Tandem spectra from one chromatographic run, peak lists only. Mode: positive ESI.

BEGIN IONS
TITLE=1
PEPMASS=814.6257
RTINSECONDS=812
184.0730 100
86.0968 40
124.9997 27
185.0765 12
60.0815 9
71.0735 5
87.1001 5
98.9845 3
104.1072 3
END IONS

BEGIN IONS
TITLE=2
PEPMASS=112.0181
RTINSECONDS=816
89.0023 100
98.0076 73
100.0116 17
88.0047 15
112.0183 7
101.0117 7
97.0099 7
107.0125 5
52.0248 4
END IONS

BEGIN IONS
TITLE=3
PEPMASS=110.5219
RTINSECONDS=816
87.0045 100
96.0097 15
88.0047 13
77.9994 10
97.0096 9
72.9376 4
END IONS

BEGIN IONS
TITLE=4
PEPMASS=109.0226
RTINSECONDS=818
86.0068 100
87.0044 46
98.0138 20
95.0121 15
109.0224 8
96.0096 8
77.0015 6
77.9993 5
96.9465 5
74.9981 5
67.0549 4
END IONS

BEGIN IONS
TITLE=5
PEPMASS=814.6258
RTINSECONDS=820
184.0731 100
86.0969 39
124.9998 24
185.0767 11
60.0815 9
87.1001 4
71.0736 4
98.9845 4
104.1072 3
END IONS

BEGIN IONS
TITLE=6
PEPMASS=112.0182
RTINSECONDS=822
98.0075 100
89.0023 95
100.0117 26
88.0048 11
97.0099 11
65.0099 7
96.9503 7
62.9021 5
65.9502 5
END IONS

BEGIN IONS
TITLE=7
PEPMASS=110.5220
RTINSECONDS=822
87.0045 100
88.0046 17
97.0099 15
96.0096 13
77.9993 8
96.9476 4
END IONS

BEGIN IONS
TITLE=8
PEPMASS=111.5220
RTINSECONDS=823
88.0046 100
97.0098 87
98.0075 32
89.0023 29
96.9512 15
106.0153 5
78.9997 5
END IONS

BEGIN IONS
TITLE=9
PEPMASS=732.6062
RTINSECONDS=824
184.0731 100
86.0969 38
124.9998 25
60.0815 9
185.0765 6
71.0736 3
98.9844 3
END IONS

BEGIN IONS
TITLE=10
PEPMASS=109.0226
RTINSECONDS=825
86.0069 100
87.0045 52
95.0120 17
98.0138 14
109.0226 11
96.0097 8
77.0014 7
96.9515 5
74.9982 5
77.9993 4
END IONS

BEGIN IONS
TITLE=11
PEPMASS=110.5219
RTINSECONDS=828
87.0045 100
96.0096 16
88.0046 15
97.0099 10
77.9993 10
96.9488 7
99.0139 4
END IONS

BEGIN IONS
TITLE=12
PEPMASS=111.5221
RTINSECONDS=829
88.0047 100
97.0098 81
96.9492 30
89.0022 30
98.0074 26
106.0145 9
END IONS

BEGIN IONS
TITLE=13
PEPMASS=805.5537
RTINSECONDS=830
805.5491 100
184.0731 80
86.0969 47
124.9998 20
146.9815 20
60.0815 7
185.0765 6
71.0736 6
57.0706 4
87.1002 4
91.0545 4
67.0549 3
104.1073 3
95.0859 3
98.9846 3
81.0705 3
79.0548 3
END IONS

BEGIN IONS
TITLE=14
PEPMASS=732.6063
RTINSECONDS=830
184.0731 100
86.0969 40
124.9998 26
60.0815 8
185.0765 6
71.0735 5
98.9845 3
104.1072 3
END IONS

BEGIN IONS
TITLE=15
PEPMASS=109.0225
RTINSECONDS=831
86.0068 100
87.0045 47
98.0139 14
95.0119 12
77.0015 11
109.0225 9
96.0096 4
77.9992 4
END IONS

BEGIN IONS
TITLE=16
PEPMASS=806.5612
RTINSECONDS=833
184.0731 100
806.5620 79
86.0969 42
124.9998 21
146.9814 8
60.0815 7
71.0736 4
661.4647 4
END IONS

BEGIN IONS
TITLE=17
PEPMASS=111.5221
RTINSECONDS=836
97.0099 100
88.0047 98
89.0023 31
98.0074 30
96.9519 15
96.9458 11
106.0152 8
53.9220 5
101.0133 5
END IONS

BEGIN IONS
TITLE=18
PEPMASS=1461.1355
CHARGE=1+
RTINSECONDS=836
184.0731 100
86.0969 42
124.9998 27
1461.1331 20
60.0815 9
71.0735 6
98.9844 6
104.1072 4
END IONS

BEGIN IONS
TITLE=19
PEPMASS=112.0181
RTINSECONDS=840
89.0024 100
98.0076 77
96.9508 21
97.0097 14
96.9449 10
88.0045 10
107.0126 7
112.0179 7
100.0115 7
END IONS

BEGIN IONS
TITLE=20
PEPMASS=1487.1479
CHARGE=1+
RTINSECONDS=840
184.0730 100
86.0969 44
124.9998 29
1487.1464 18
60.0815 9
71.0735 7
98.9844 6
104.1072 4
END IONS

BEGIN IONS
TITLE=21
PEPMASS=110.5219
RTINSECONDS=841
87.0045 100
88.0048 18
96.0097 13
77.9993 11
97.0099 9
END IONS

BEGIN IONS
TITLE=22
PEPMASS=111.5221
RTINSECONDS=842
88.0047 100
97.0100 75
89.0022 39
96.9466 29
98.0079 27
96.9534 12
106.0148 9
END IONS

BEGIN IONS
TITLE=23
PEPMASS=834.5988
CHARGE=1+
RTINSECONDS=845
184.0730 100
834.5972 68
86.0969 43
124.9998 26
60.0815 8
146.9815 6
71.0736 5
END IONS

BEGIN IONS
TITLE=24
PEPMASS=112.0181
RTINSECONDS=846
89.0024 100
98.0075 76
88.0046 16
100.0110 13
97.0099 11
112.0179 11
55.0550 8
79.9972 6
96.9506 6
51.9217 5
85.9985 5
END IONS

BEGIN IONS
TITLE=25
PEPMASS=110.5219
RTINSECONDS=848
87.0045 100
96.0096 13
88.0046 11
97.0100 10
77.9992 8
END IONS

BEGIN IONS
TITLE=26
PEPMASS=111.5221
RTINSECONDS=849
88.0046 100
97.0098 70
98.0075 31
89.0023 30
96.9461 8
96.9526 7
106.0151 6
93.0853 5
83.0860 4
78.9995 4
56.9305 3
63.0533 3
END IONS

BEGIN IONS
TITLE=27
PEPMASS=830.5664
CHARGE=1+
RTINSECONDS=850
830.5628 100
184.0730 83
86.0969 44
146.9814 21
124.9998 20
71.0735 7
60.0815 7
67.0548 4
91.0545 3
81.0705 3
57.0706 3
95.0860 3
98.9842 3
END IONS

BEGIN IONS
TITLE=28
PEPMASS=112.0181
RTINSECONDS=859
89.0024 100
98.0075 93
96.9492 25
83.0861 12
107.0128 11
88.0046 10
112.0181 10
97.0098 9
55.0549 7
100.0117 6
96.0758 4
END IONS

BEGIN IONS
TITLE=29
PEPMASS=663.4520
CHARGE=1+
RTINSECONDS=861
663.4516 100
495.2644 57
327.0771 53
439.2019 46
57.0706 29
383.1395 24
607.3886 10
251.0461 7
551.3260 3
147.1166 3
91.0545 2
END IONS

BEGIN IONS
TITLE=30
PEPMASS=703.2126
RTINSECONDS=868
184.0730 100
86.0969 37
124.9998 24
60.0815 8
END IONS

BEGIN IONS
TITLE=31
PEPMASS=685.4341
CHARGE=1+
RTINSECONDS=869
685.4352 100
91.0577 12
184.0732 12
96.9491 5
86.0969 5
225.0423 5
73.0473 4
167.0551 3
124.9997 3
114.0737 2
285.0094 2
360.0274 2
239.0960 2
299.0600 2
71.0735 1
575.7349 1
434.0553 1
240.0950 1
END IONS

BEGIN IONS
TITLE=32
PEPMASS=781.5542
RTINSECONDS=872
781.5531 100
184.0730 84
86.0969 41
124.9998 24
146.9815 14
185.0766 12
60.0815 8
71.0736 6
87.1001 4
81.0704 3
95.0859 3
98.9844 3
104.1072 3
57.0706 3
67.0549 3
END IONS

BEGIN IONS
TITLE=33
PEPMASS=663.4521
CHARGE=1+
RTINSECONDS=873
663.4517 100
495.2647 54
327.0773 44
439.2021 42
57.0706 24
383.1397 20
607.3896 8
251.0462 5
551.3276 3
147.1165 2
91.0546 2
END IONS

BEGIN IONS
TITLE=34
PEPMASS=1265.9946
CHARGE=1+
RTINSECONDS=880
725.5547 100
542.4896 40
86.0969 20
146.9815 16
666.4810 6
71.0736 4
1265.9923 4
END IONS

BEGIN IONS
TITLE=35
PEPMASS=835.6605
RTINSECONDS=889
184.0730 100
86.0969 45
124.9998 23
185.0766 11
146.9814 9
60.0815 8
71.0735 6
87.1002 5
98.9845 3
END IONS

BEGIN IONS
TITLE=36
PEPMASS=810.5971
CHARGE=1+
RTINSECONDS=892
810.5947 100
184.0731 76
86.0969 39
124.9998 20
146.9816 14
60.0815 7
71.0736 6
98.9846 3
95.0860 3
57.0706 2
185.0764 2
81.0704 2
END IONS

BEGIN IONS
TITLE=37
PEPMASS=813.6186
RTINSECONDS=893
184.0732 100
86.0969 41
124.9998 23
60.0815 9
185.0766 6
71.0736 4
104.1073 3
END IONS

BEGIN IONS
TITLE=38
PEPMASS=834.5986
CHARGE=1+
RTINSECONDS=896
184.0730 100
834.5969 69
86.0968 48
124.9997 30
60.0815 10
71.0735 6
146.9813 5
98.9843 4
END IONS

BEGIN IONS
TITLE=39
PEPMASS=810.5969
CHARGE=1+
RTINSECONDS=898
184.0730 100
810.5946 95
86.0969 48
124.9997 26
146.9814 14
60.0815 10
71.0736 6
185.0766 4
98.9845 3
95.0858 3
57.0706 3
END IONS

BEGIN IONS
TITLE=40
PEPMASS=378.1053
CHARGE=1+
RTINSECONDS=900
378.1049 100
321.0839 25
322.0917 21
251.0782 20
279.0725 12
338.0856 12
188.0314 8
310.0914 8
96.9493 8
67.0979 8
294.0964 8
293.0884 5
67.0941 4
307.1048 3
336.0930 3
201.1009 3
299.1012 3
323.0988 2
END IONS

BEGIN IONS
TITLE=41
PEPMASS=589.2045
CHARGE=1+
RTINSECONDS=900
589.2042 100
306.0965 37
305.0890 36
347.1230 10
278.1014 4
324.1079 4
96.9464 3
302.1474 2
300.1416 2
301.1439 2
299.1367 2
263.0786 1
96.9533 1
END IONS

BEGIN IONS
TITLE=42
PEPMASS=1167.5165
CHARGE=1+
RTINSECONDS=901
583.2538 100
297.1227 92
1167.5137 18
299.1382 15
269.1278 8
209.1069 8
238.1093 6
237.1018 6
210.1143 3
253.1328 3
225.1017 3
END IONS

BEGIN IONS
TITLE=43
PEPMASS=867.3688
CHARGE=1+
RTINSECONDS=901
583.2535 100
297.1226 67
867.3691 32
299.1381 28
584.2589 10
283.1068 8
569.2368 7
295.1072 7
184.0731 6
269.1278 5
209.1066 5
238.1090 5
241.0966 5
237.1012 4
225.1017 4
581.2377 4
271.1418 4
253.0968 4
END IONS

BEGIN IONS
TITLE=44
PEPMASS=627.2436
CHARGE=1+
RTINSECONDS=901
283.1071 100
241.0965 52
581.2372 15
255.1121 13
226.0730 12
299.1382 9
213.1020 8
240.0886 8
295.1069 6
229.0966 5
227.1167 4
212.0927 4
198.0770 4
225.1014 3
END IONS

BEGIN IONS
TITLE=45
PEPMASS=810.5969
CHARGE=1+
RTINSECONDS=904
810.5945 100
184.0730 73
86.0969 39
124.9998 19
146.9815 13
60.0815 6
71.0735 5
95.0857 3
98.9845 2
57.0706 2
67.0549 2
81.0704 2
104.1072 2
END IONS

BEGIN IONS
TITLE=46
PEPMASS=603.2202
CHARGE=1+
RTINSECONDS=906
603.2199 100
291.1095 16
335.0994 14
309.1195 4
559.2306 4
332.1352 4
376.1264 3
317.0892 2
353.1084 2
253.0960 1
291.0784 1
225.1020 1
319.1044 1
236.2358 1
275.0777 1
95.0856 1
307.1043 1
262.2526 1
END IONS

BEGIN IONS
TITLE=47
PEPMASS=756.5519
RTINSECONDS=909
184.0730 100
756.5503 65
86.0968 38
124.9997 22
60.0815 8
71.0735 4
98.9843 3
END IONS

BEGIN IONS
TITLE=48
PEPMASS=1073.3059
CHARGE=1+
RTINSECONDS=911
91.0578 100
285.0089 32
1073.3048 27
299.0609 26
73.0474 25
114.0735 23
167.0551 22
225.0424 21
371.1004 20
359.0274 17
355.0688 14
268.9775 13
445.1189 13
372.1009 13
446.1190 10
283.0298 10
300.0620 10
286.0096 10
END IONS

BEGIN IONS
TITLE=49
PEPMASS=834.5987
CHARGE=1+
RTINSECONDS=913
184.0731 100
834.5970 76
86.0969 45
124.9998 23
60.0815 9
146.9814 7
71.0736 5
98.9845 4
END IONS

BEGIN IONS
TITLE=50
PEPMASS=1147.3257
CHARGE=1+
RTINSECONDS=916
91.0578 100
285.0090 37
299.0609 29
114.0735 26
1147.3245 25
73.0474 24
371.1003 23
225.0425 22
167.0551 22
359.0275 19
445.1190 18
355.0687 16
268.9773 12
372.1011 11
283.0296 10
286.0087 10
446.1194 10
300.0620 10
END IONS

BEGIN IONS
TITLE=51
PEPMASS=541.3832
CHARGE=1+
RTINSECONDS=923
62.9824 100
541.3829 86
261.1432 77
500.1771 6
325.2106 5
END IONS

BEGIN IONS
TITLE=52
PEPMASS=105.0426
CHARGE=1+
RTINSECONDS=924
64.0164 100
96.9486 19
105.0447 12
61.0848 10
60.0816 6
66.9115 5
56.0451 4
END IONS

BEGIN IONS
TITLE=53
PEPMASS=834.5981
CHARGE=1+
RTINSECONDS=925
184.0731 100
834.5964 89
86.0969 50
124.9998 25
146.9815 13
60.0815 8
71.0736 6
98.9845 3
END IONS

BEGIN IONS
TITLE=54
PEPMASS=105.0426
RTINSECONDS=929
64.0165 100
105.0448 12
61.0848 7
60.0815 6
59.8958 5
END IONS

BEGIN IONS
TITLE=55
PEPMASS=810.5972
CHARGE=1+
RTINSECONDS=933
184.0731 100
810.5960 63
86.0969 48
124.9998 26
60.0815 10
71.0736 6
146.9815 4
104.1072 4
185.0765 4
98.9845 3
END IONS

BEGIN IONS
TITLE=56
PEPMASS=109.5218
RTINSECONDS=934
87.0045 100
96.0096 13
77.9993 9
86.0068 8
END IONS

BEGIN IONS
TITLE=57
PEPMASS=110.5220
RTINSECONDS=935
87.0044 100
88.0046 63
97.0097 40
96.0096 15
78.9993 8
69.0904 5
51.9835 5
51.9037 4
END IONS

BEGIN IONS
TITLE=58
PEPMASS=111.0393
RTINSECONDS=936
88.0047 100
97.0099 85
87.0044 16
106.0153 8
100.0110 6
59.0823 5
END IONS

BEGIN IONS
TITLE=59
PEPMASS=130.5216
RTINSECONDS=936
85.0073 100
108.0230 68
97.0156 26
67.9355 24
94.0125 19
126.9719 17
97.0082 9
128.9511 8
76.0020 6
118.9431 6
68.9433 5
85.9458 5
51.9407 5
119.9509 4
83.9303 4
68.9355 3
120.0236 3
END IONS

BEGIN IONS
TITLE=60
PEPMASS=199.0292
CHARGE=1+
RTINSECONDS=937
125.0025 100
158.0025 55
106.9921 54
176.0131 35
97.0079 19
128.9507 17
78.9975 13
148.0182 13
146.9609 11
130.0078 9
158.9610 8
55.9351 8
74.0971 6
135.9449 6
176.9714 5
88.9688 4
153.9553 4
199.0287 4
END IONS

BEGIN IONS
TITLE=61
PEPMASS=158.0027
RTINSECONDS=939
125.0025 100
97.0079 38
106.9921 30
148.0182 15
78.9975 13
55.9351 10
130.0078 7
120.0236 5
146.9610 5
128.9506 5
112.1122 4
153.9556 3
END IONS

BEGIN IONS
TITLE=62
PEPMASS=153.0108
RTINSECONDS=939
89.0024 100
98.0075 77
112.0180 71
100.0145 30
88.0046 26
111.9684 21
117.9595 20
101.0115 20
97.0098 19
70.9585 19
70.9424 15
111.0204 14
135.9698 13
129.9788 10
79.9970 10
111.9845 8
140.9755 7
109.0197 7
END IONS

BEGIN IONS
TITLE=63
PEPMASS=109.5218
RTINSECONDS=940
87.0045 100
96.0097 15
77.9992 8
86.0069 6
END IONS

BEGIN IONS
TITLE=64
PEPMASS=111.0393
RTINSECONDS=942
88.0046 100
97.0099 68
87.0045 62
99.0142 12
96.0095 10
77.9992 7
106.0150 6
100.0112 4
98.0072 3
END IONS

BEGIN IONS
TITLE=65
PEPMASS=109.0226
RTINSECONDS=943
86.0068 100
87.0045 40
95.0120 13
77.0015 9
98.0138 5
96.0096 5
77.9992 4
END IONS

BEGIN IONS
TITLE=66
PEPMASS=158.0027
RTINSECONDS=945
125.0025 100
97.0079 43
106.9921 28
78.9975 14
55.9351 12
148.0182 11
146.9611 6
128.9506 6
153.9556 5
120.0236 5
130.0078 5
112.1123 4
135.9451 4
END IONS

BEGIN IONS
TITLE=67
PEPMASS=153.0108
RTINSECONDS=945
89.0024 100
98.0075 92
112.0180 67
111.9684 52
70.9584 48
70.9424 42
129.9788 35
100.0144 33
88.0046 27
97.0098 23
111.9844 20
117.9596 20
88.9688 18
111.0203 15
135.9699 15
101.0114 14
88.9528 12
79.9970 9
END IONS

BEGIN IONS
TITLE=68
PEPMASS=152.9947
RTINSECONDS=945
89.0023 100
98.0075 82
112.0181 75
70.9584 48
111.9685 47
70.9424 42
129.9788 37
100.0145 31
88.0046 23
97.0099 22
111.9845 21
117.9595 20
101.0114 18
88.9688 17
111.0204 16
135.9701 15
88.9528 14
129.9943 10
END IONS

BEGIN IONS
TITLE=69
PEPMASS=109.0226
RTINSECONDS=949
86.0068 100
87.0044 41
95.0119 14
77.0016 9
96.0096 5
98.0143 4
END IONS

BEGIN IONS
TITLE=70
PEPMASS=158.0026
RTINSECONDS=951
125.0025 100
97.0079 40
106.9921 27
55.9351 14
78.9975 14
148.0182 10
146.9611 8
128.9506 7
153.9557 4
72.9376 4
112.1122 4
130.0078 4
135.9451 3
END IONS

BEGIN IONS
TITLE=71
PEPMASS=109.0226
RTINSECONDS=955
86.0068 100
87.0045 28
95.0120 12
77.0016 7
98.0136 5
96.0095 4
END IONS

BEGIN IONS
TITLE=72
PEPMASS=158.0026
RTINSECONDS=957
125.0025 100
97.0079 42
106.9921 28
55.9351 17
78.9975 13
146.9610 8
128.9507 8
148.0182 8
153.9556 6
72.9377 4
135.9451 4
END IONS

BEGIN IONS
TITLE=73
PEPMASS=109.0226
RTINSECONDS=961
86.0069 100
87.0045 25
95.0120 13
77.0016 8
96.0096 5
END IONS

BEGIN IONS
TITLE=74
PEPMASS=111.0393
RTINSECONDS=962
88.0046 100
97.0098 78
87.0045 56
99.0135 7
96.0097 7
106.0151 6
77.9995 4
END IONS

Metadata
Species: Homo sapiens
Study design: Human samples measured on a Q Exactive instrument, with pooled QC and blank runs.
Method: Q Exactive
Title: data grenoble-08-06-2020-blabla
Tags: chu
Repository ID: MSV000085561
